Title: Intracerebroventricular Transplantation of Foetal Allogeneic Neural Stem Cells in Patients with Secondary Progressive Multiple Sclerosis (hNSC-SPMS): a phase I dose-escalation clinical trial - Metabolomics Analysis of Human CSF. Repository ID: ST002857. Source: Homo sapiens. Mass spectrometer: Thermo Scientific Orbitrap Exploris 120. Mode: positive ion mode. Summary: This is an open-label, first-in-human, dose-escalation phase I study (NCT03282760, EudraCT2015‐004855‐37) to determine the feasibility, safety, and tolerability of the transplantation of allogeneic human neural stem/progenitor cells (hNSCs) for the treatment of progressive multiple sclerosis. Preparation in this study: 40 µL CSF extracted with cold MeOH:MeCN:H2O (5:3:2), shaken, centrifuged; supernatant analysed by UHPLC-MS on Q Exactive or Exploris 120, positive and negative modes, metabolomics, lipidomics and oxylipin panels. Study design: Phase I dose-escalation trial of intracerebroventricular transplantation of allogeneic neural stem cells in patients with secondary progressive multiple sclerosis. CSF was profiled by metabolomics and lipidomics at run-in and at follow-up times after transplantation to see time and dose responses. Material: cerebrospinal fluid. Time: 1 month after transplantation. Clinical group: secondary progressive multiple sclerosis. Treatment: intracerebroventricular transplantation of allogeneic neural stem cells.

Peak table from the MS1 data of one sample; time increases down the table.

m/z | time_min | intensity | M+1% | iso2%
137.1326 | 1.91 | 2.3e5 | - | -
119.5231 | 1.91 | 1.5e5 | - | -
268.1519 | 1.91 | 1.5e5 | - | -
153.0910 | 1.91 | 1.1e5 | - | -
153.1274 | 1.91 | 1.1e5 | - | -
281.1722 | 1.91 | 1.1e5 | - | -
98.0162 | 1.91 | 9.8e4 | - | -
235.0941 | 1.91 | 8.1e4 | - | -
158.1540 | 1.91 | 7.6e4 | - | -
132.0656 | 1.91 | 6.6e4 | - | -
159.1128 | 1.91 | 5.1e4 | - | -
283.1152 | 1.92 | 7.1e5 | - | -
246.2428 | 1.92 | 7.0e5 | - | -
175.0341 | 1.92 | 1.2e5 | - | -
141.9950 | 1.92 | 6.0e4 | - | -
109.5218 | 1.92 | 6.4e5 | - | -
198.1489 | 1.92 | 5.2e5 | - | -
441.2460 | 1.92 | 3.2e5 | - | -
152.9949 | 1.92 | 3.2e5 | - | -
238.1413 | 1.92 | 2.7e5 | - | -
163.0390 | 1.92 | 1.5e5 | - | -
253.1413 | 1.92 | 6.9e4 | - | -
155.9873 | 1.92 | 6.3e4 | - | -
253.1046 | 1.92 | 5.9e4 | - | -
101.5089 | 1.92 | 5.6e4 | - | -
269.1357 | 1.93 | 3.1e5 | - | -
111.5193 | 1.93 | 2.1e5 | - | -
630.1922 | 1.93 | 1.7e5 | 37 | -
171.9847 | 1.93 | 8.6e4 | - | -
339.1418 | 1.93 | 5.4e4 | - | -
199.0965 | 1.93 | 5.4e4 | - | -
255.1228 | 1.93 | 5.2e4 | - | -
140.0683 | 1.93 | 4.5e5 | - | -
153.0546 | 1.93 | 3.6e5 | - | -
250.1414 | 1.93 | 3.0e5 | - | -
228.1595 | 1.93 | 1.9e5 | - | -
197.0001 | 1.93 | 1.5e5 | - | -
702.2141 | 1.93 | 1.1e5 | - | -
196.0167 | 1.93 | 8.7e4 | - | -
337.1624 | 1.93 | 7.6e4 | - | -
267.1566 | 1.93 | 3.2e5 | - | -
345.2272 | 1.93 | 3.1e5 | - | -
367.2092 | 1.93 | 2.3e5 | - | -
127.1119 | 1.93 | 1.5e5 | - | -
227.1642 | 1.93 | 1.4e5 | - | -
353.1574 | 1.93 | 1.1e5 | - | -
225.0429 | 1.93 | 1.0e5 | - | -
145.1223 | 1.93 | 9.9e4 | - | -
112.5181 | 1.93 | 7.7e4 | - | -
223.0940 | 1.93 | 5.9e4 | - | -
113.0599 | 1.93 | 5.7e4 | - | -
139.0410 | 1.93 | 5.4e4 | - | -
223.9884 | 1.94 | 4.2e5 | - | -
199.1693 | 1.94 | 2.3e5 | - | -
130.5217 | 1.94 | 1.9e5 | - | -
201.9909 | 1.94 | 1.7e5 | - | -
112.5197 | 1.94 | 1.6e5 | - | -
200.0004 | 1.94 | 1.2e5 | - | -
224.0633 | 1.94 | 8.7e4 | - | -
165.0910 | 1.94 | 7.6e4 | - | -
110.0602 | 1.94 | 6.1e4 | - | -
224.9885 | 1.94 | 5.7e4 | - | -
345.1886 | 1.94 | 5.5e4 | - | -
329.1596 | 1.94 | 8.1e5 | - | -
177.0398 | 1.94 | 5.5e5 | - | -
168.0550 | 1.94 | 5.4e5 | - | -
150.0444 | 1.94 | 4.2e5 | - | -
111.5220 | 1.94 | 4.2e5 | - | -
180.9898 | 1.94 | 4.1e5 | - | -
519.1391 | 1.94 | 3.1e5 | - | -
191.0710 | 1.94 | 2.5e5 | - | -
169.0347 | 1.94 | 2.4e5 | - | -
119.0138 | 1.94 | 2.3e5 | - | -
302.0200 | 1.94 | 2.2e5 | - | -
139.9880 | 1.94 | 2.1e5 | - | -
181.9882 | 1.94 | 1.8e5 | - | -
186.9809 | 1.94 | 1.7e5 | - | -
283.0304 | 1.94 | 1.6e5 | - | -
138.9954 | 1.94 | 1.4e5 | - | -
132.5313 | 1.94 | 1.4e5 | - | -
187.1327 | 1.94 | 1.3e5 | - | -
151.0241 | 1.94 | 1.3e5 | - | -
207.0867 | 1.94 | 1.2e5 | - | -
142.9620 | 1.94 | 1.1e5 | - | -
209.9460 | 1.94 | 9.4e4 | - | -
135.0029 | 1.94 | 9.1e4 | - | -
140.9618 | 1.94 | 8.7e4 | - | -
225.1486 | 1.94 | 7.2e4 | - | -
217.0343 | 1.94 | 6.4e4 | - | -
165.9909 | 1.94 | 6.1e4 | - | -
224.0117 | 1.94 | 5.6e4 | - | -
166.1121 | 1.95 | 3.3e5 | - | -
781.1885 | 1.95 | 2.4e5 | - | -
279.1203 | 1.95 | 2.2e5 | - | -
192.0506 | 1.95 | 1.8e5 | - | -
251.1252 | 1.95 | 1.3e5 | - | -
269.1386 | 1.95 | 1.3e5 | - | -
594.1586 | 1.95 | 1.0e5 | - | -
128.1071 | 1.95 | 9.8e4 | - | -
141.9834 | 1.95 | 9.7e4 | - | -
783.1865 | 1.95 | 9.6e4 | - | -
521.1359 | 1.95 | 9.4e4 | - | -
146.0811 | 1.95 | 7.5e4 | - | -
151.1117 | 1.95 | 6.9e4 | - | -
90.0551 | 1.95 | 5.5e4 | - | -
309.2272 | 1.95 | 6.5e5 | 15 | -
266.1727 | 1.95 | 3.9e5 | - | -
244.1907 | 1.95 | 2.1e5 | - | -
634.1508 | 1.95 | 1.8e5 | - | -
169.1223 | 1.95 | 1.3e5 | - | -
207.5023 | 1.95 | 1.2e5 | - | -
313.2374 | 1.95 | 9.7e4 | - | -
741.1961 | 1.95 | 7.4e4 | - | -
325.1625 | 1.95 | 7.1e4 | - | -
147.9837 | 1.96 | 4.5e5 | - | -
364.9602 | 1.96 | 1.2e5 | - | -
520.3403 | 1.96 | 1.1e5 | - | -
202.1438 | 1.96 | 1.1e5 | - | -
307.1516 | 1.96 | 9.6e4 | - | -
101.0963 | 1.96 | 7.8e4 | - | -
192.1747 | 1.96 | 7.5e4 | - | -
281.1358 | 1.96 | 7.3e4 | - | -
197.1171 | 1.96 | 7.1e4 | - | -
282.2792 | 1.96 | 6.7e4 | - | -
158.1539 | 1.96 | 5.5e4 | - | -
184.0015 | 1.96 | 5.2e4 | - | -
347.2306 | 1.96 | 6.5e5 | - | -
198.1488 | 1.96 | 5.5e5 | - | -
628.1952 | 1.96 | 4.3e5 | 59 | -
426.2182 | 1.96 | 3.9e5 | - | -
207.0991 | 1.96 | 3.1e5 | - | -
107.0705 | 1.96 | 2.6e5 | - | -
433.2977 | 1.96 | 2.0e5 | 64 | -
181.1223 | 1.96 | 1.5e5 | - | -
263.0575 | 1.96 | 1.1e5 | - | -
142.1227 | 1.96 | 9.7e4 | - | -
703.2145 | 1.96 | 9.4e4 | - | -
129.5431 | 1.96 | 9.3e4 | - | -
89.0598 | 1.96 | 8.9e4 | - | -
406.2741 | 1.96 | 6.9e4 | - | -
174.0292 | 1.96 | 6.0e4 | - | -
235.2056 | 1.96 | 5.6e4 | - | -
212.1645 | 1.97 | 6.6e5 | - | -
177.1274 | 1.97 | 5.4e5 | - | -
230.1751 | 1.97 | 4.2e5 | - | -
367.2092 | 1.97 | 3.4e5 | - | -
252.1570 | 1.97 | 2.8e5 | - | -
301.1621 | 1.97 | 2.4e5 | - | -
235.1539 | 1.97 | 1.9e5 | - | -
406.7482 | 1.97 | 1.5e5 | 46 | -
101.0599 | 1.97 | 1.3e5 | - | -
217.1063 | 1.97 | 9.7e4 | - | -
419.7659 | 1.97 | 7.8e4 | - | -
237.1096 | 1.97 | 7.2e4 | - | -
784.1868 | 1.97 | 5.2e4 | - | -
131.5336 | 1.97 | 3.4e5 | - | -
327.2166 | 1.97 | 2.8e5 | - | -
411.7585 | 1.97 | 9.7e4 | - | -
119.0295 | 1.97 | 8.7e4 | - | -
335.1468 | 1.97 | 5.9e4 | - | -
708.1708 | 1.97 | 5.3e4 | - | -
279.2043 | 1.98 | 7.6e5 | - | -
264.1570 | 1.98 | 7.1e5 | - | -
242.1751 | 1.98 | 3.3e5 | - | -
329.1936 | 1.98 | 2.9e5 | - | -
251.1616 | 1.98 | 2.6e5 | - | -
349.2585 | 1.98 | 1.8e5 | - | -
283.1519 | 1.98 | 1.1e5 | - | -
223.1307 | 1.98 | 9.3e4 | - | -
779.2313 | 1.98 | 7.6e4 | - | -
440.8694 | 1.98 | 6.9e4 | - | -
243.1590 | 1.98 | 5.8e4 | - | -
237.1461 | 1.98 | 5.2e4 | - | -
115.0731 | 1.98 | 7.9e5 | - | -
73.0468 | 1.98 | 2.9e5 | - | -
91.0575 | 1.98 | 2.2e5 | - | -
434.3059 | 1.98 | 1.5e5 | 68 | -
131.0888 | 1.98 | 1.3e5 | - | -
163.9905 | 1.98 | 9.3e4 | - | -
227.1279 | 1.98 | 8.6e4 | - | -
175.0899 | 1.98 | 6.2e4 | - | -
381.1888 | 1.98 | 6.2e4 | - | -
111.0806 | 1.98 | 6.2e4 | - | -
432.7637 | 1.98 | 6.3e5 | 57 | -
211.0965 | 1.98 | 4.5e5 | - | -
179.0637 | 1.98 | 2.8e5 | - | -
202.0161 | 1.98 | 2.6e5 | - | -
249.1097 | 1.98 | 1.6e5 | - | -
268.0631 | 1.98 | 1.2e5 | - | -
153.1274 | 1.98 | 1.1e5 | - | -
406.7580 | 1.98 | 9.9e4 | 68 | -
707.1695 | 1.98 | 9.6e4 | - | -
425.2678 | 1.98 | 8.4e4 | - | -
478.3298 | 1.98 | 7.7e4 | - | -
543.1008 | 1.98 | 7.4e4 | - | -
183.0780 | 1.99 | 6.6e5 | - | -
420.2576 | 1.99 | 3.1e5 | - | -
139.0754 | 1.99 | 2.7e5 | - | -
293.1722 | 1.99 | 1.4e5 | - | -
413.7797 | 1.99 | 1.2e5 | - | -
88.0758 | 1.99 | 9.1e4 | - | -
350.2303 | 1.99 | 8.3e4 | - | -
131.0351 | 1.99 | 6.3e4 | - | -
238.1777 | 1.99 | 7.8e5 | - | -
301.2850 | 1.99 | 1.9e5 | - | -
198.1853 | 1.99 | 1.5e5 | - | -
203.0855 | 1.99 | 1.2e5 | - | -
207.0175 | 1.99 | 1.2e5 | - | -
129.1275 | 1.99 | 1.0e5 | - | -
323.1467 | 1.99 | 8.9e4 | - | -
197.1173 | 1.99 | 6.6e4 | - | -
255.1202 | 2.00 | 3.5e5 | - | -
205.0171 | 2.00 | 1.6e5 | - | -
778.2311 | 2.00 | 1.4e5 | - | -
424.7664 | 2.00 | 1.2e5 | - | -
147.1168 | 2.00 | 9.1e4 | - | -
372.8819 | 2.00 | 7.2e4 | - | -
130.0500 | 2.00 | 5.7e4 | - | -
241.1799 | 2.00 | 5.3e4 | - | -
108.0230 | 2.00 | 5.2e4 | - | -
238.1203 | 2.00 | 7.0e5 | - | -
408.2575 | 2.00 | 6.8e5 | 25 | -
161.0961 | 2.00 | 5.0e5 | - | -
183.1379 | 2.00 | 3.0e5 | - | -
165.1274 | 2.00 | 1.9e5 | - | -
389.2511 | 2.00 | 1.8e5 | - | -
420.2900 | 2.00 | 1.6e5 | - | -
295.1515 | 2.00 | 1.4e5 | - | -
201.1486 | 2.00 | 1.4e5 | - | -
99.0807 | 2.00 | 1.3e5 | - | -
538.1449 | 2.00 | 1.2e5 | - | -
147.9774 | 2.00 | 8.7e4 | - | -
250.6188 | 2.01 | 2.1e5 | - | -
203.0811 | 2.01 | 1.9e5 | - | -
413.2665 | 2.01 | 1.6e5 | - | -
369.2636 | 2.01 | 1.5e5 | - | -
179.1066 | 2.01 | 9.4e4 | - | -
813.5592 | 2.01 | 7.4e4 | - | -
284.2949 | 2.01 | 7.3e4 | - | -
151.1230 | 2.01 | 3.8e5 | - | -
230.1056 | 2.01 | 2.6e5 | - | -
288.2533 | 2.01 | 1.2e5 | - | -
383.2041 | 2.01 | 1.0e5 | - | -
860.5103 | 2.01 | 7.0e4 | - | -
229.1427 | 2.01 | 6.2e4 | - | -
364.2096 | 2.01 | 6.0e4 | - | -
212.1645 | 2.02 | 5.6e5 | - | -
422.3114 | 2.02 | 2.8e5 | - | -
544.3467 | 2.02 | 1.5e5 | - | -
288.2898 | 2.02 | 1.3e5 | - | -
521.1185 | 2.02 | 8.6e4 | - | -
255.1592 | 2.02 | 7.8e4 | - | -
787.6656 | 2.02 | 6.5e4 | - | -
311.2212 | 2.02 | 6.3e4 | - | -
351.1781 | 2.02 | 5.6e4 | - | -
221.1148 | 2.02 | 2.3e5 | - | -
145.9792 | 2.02 | 1.7e5 | - | -
297.1672 | 2.02 | 1.4e5 | - | -
167.0703 | 2.02 | 9.3e4 | - | -
414.2813 | 2.02 | 6.1e4 | - | -
434.2732 | 2.02 | 5.8e4 | - | -
187.1263 | 2.02 | 5.8e4 | - | -
800.6727 | 2.02 | 5.1e4 | - | -
419.7559 | 2.02 | 5.7e5 | - | -
105.9537 | 2.02 | 2.5e5 | - | -
391.2844 | 2.02 | 2.3e5 | 34 | -
433.7660 | 2.02 | 8.2e4 | - | -
428.7707 | 2.02 | 7.5e4 | - | -
155.0703 | 2.02 | 7.4e4 | - | -
245.2111 | 2.02 | 6.0e4 | - | -
293.1959 | 2.03 | 6.4e5 | - | -
145.0760 | 2.03 | 4.2e5 | 12 | -
310.2225 | 2.03 | 1.5e5 | - | -
812.5544 | 2.03 | 1.1e5 | - | -
137.1074 | 2.03 | 1.0e5 | - | -
348.2146 | 2.03 | 8.7e4 | - | -
365.1935 | 2.03 | 8.3e4 | - | -
241.1435 | 2.03 | 8.3e4 | - | -
217.0343 | 2.03 | 5.1e4 | - | -
103.9555 | 2.03 | 4.5e5 | - | -
161.0812 | 2.03 | 2.8e5 | - | -
366.3067 | 2.03 | 9.6e4 | - | -
790.6224 | 2.03 | 5.2e4 | - | -
199.1304 | 2.04 | 3.2e5 | - | -
398.3409 | 2.04 | 2.0e5 | - | -
263.1253 | 2.04 | 1.9e5 | - | -
421.7663 | 2.04 | 1.2e5 | - | -
355.1322 | 2.04 | 1.0e5 | - | -
181.0859 | 2.04 | 9.7e4 | - | -
230.2479 | 2.04 | 6.0e5 | - | -
186.1308 | 2.04 | 3.8e5 | - | -
384.3249 | 2.04 | 2.1e5 | - | -
407.3462 | 2.04 | 2.0e5 | 59 | -
357.8031 | 2.04 | 1.4e5 | - | -
801.0543 | 2.04 | 9.3e4 | 60 | -
747.5740 | 2.04 | 9.0e4 | - | -
258.1700 | 2.04 | 9.0e4 | - | -
321.1673 | 2.04 | 8.9e4 | - | -
826.0626 | 2.04 | 6.8e4 | - | -
163.0754 | 2.04 | 5.9e4 | - | -
788.0471 | 2.04 | 5.9e4 | - | -
227.2006 | 2.05 | 2.6e5 | - | -
101.0599 | 2.05 | 1.7e5 | - | -
191.1277 | 2.05 | 1.6e5 | - | -
393.3303 | 2.05 | 1.1e5 | - | -
277.1411 | 2.05 | 8.5e4 | - | -
415.0524 | 2.05 | 4.2e5 | 22 | 16
357.0494 | 2.05 | 3.1e5 | 30 | -
113.0711 | 2.05 | 2.3e5 | - | -
397.3328 | 2.05 | 1.7e5 | - | -
265.1408 | 2.05 | 1.3e5 | - | -
215.1642 | 2.05 | 1.3e5 | - | -
211.1329 | 2.05 | 1.2e5 | - | -
166.0863 | 2.05 | 1.0e5 | - | -
243.1582 | 2.05 | 1.0e5 | - | -
371.3168 | 2.05 | 1.0e5 | - | -
813.0550 | 2.05 | 7.4e4 | - | -
184.0733 | 2.05 | 6.7e4 | - | -
799.5450 | 2.05 | 6.5e4 | - | -
496.3402 | 2.05 | 6.2e4 | - | -
343.2955 | 2.06 | 5.6e5 | - | -
776.2329 | 2.06 | 2.8e5 | 63 | -
197.1536 | 2.06 | 1.6e5 | - | -
258.2065 | 2.06 | 1.5e5 | - | -
447.2929 | 2.06 | 1.4e5 | - | -
296.2584 | 2.06 | 1.4e5 | - | -
336.2510 | 2.06 | 1.3e5 | - | -
179.1430 | 2.06 | 1.3e5 | - | -
233.1147 | 2.06 | 1.3e5 | - | -
406.8397 | 2.06 | 1.2e5 | - | -
271.1905 | 2.06 | 8.1e4 | - | -
112.5198 | 2.06 | 6.0e4 | - | -
799.6043 | 2.06 | 5.7e4 | - | -
209.1536 | 2.06 | 5.9e5 | - | -
313.1622 | 2.06 | 3.5e5 | - | -
357.3014 | 2.06 | 2.9e5 | - | -
426.1939 | 2.06 | 1.1e5 | - | -
156.1383 | 2.06 | 8.5e4 | - | -
253.1799 | 2.06 | 7.5e4 | - | -
251.1617 | 2.06 | 7.2e4 | - | -
161.1324 | 2.06 | 6.4e4 | - | -
746.5708 | 2.07 | 1.5e5 | - | -
747.6100 | 2.07 | 9.7e4 | - | -
771.6101 | 2.07 | 9.6e4 | - | -
213.6005 | 2.07 | 4.5e5 | - | -
248.1621 | 2.07 | 2.9e5 | - | -
226.1801 | 2.07 | 2.9e5 | - | -
375.2119 | 2.07 | 2.1e5 | - | -
234.1138 | 2.07 | 1.4e5 | - | -
384.8267 | 2.07 | 1.1e5 | - | -
800.5522 | 2.07 | 1.0e5 | - | -
125.0962 | 2.07 | 1.0e5 | - | -
209.1172 | 2.07 | 9.2e4 | - | -
350.2301 | 2.07 | 7.6e4 | - | -
366.8084 | 2.07 | 6.7e4 | - | -
285.2060 | 2.07 | 5.8e4 | - | -
355.2776 | 2.07 | 5.5e4 | - | -
235.1304 | 2.07 | 5.9e5 | - | -
302.3053 | 2.07 | 5.9e5 | 13 | -
387.2743 | 2.07 | 3.6e5 | 24 | -
195.1380 | 2.07 | 2.3e5 | - | -
318.3003 | 2.07 | 1.4e5 | - | -
311.1829 | 2.07 | 1.4e5 | - | -
230.1751 | 2.07 | 1.4e5 | - | -
370.3093 | 2.07 | 1.3e5 | 51 | -
398.8423 | 2.07 | 9.9e4 | - | -
385.1673 | 2.07 | 9.5e4 | - | -
185.1163 | 2.07 | 9.4e4 | - | -
393.8319 | 2.07 | 8.8e4 | - | -
820.0770 | 2.07 | 8.4e4 | - | -
640.2317 | 2.07 | 6.6e4 | - | -
537.1499 | 2.07 | 5.9e4 | - | -
369.2635 | 2.07 | 5.8e4 | - | -
143.1067 | 2.07 | 5.6e4 | - | -
206.5127 | 2.08 | 7.2e5 | 16 | -
189.0400 | 2.08 | 5.9e5 | - | -
258.2792 | 2.08 | 4.6e5 | - | -
339.0543 | 2.08 | 4.5e5 | - | -
201.0773 | 2.08 | 4.3e5 | - | -
361.0363 | 2.08 | 2.7e5 | - | -
772.5854 | 2.08 | 2.7e5 | - | -
227.0260 | 2.08 | 2.1e5 | - | -
397.8344 | 2.08 | 1.2e5 | - | -
820.6228 | 2.08 | 1.1e5 | - | -
370.9916 | 2.08 | 1.1e5 | - | -
799.6693 | 2.08 | 1.0e5 | - | -
230.1056 | 2.08 | 9.4e4 | - | -
322.0778 | 2.08 | 9.1e4 | - | -
285.1309 | 2.08 | 8.4e4 | - | -
412.0184 | 2.08 | 7.8e4 | - | -
281.0511 | 2.08 | 6.7e4 | - | -
225.0436 | 2.08 | 6.2e5 | - | -
731.6069 | 2.08 | 5.6e5 | - | -
811.6693 | 2.08 | 5.3e5 | - | -
291.0877 | 2.08 | 3.5e5 | - | -
744.5914 | 2.08 | 3.1e5 | 44 | -
796.5833 | 2.08 | 2.8e5 | - | -
814.6886 | 2.08 | 2.4e5 | - | -
757.6224 | 2.08 | 2.2e5 | 49 | -
202.0698 | 2.08 | 2.0e5 | - | -
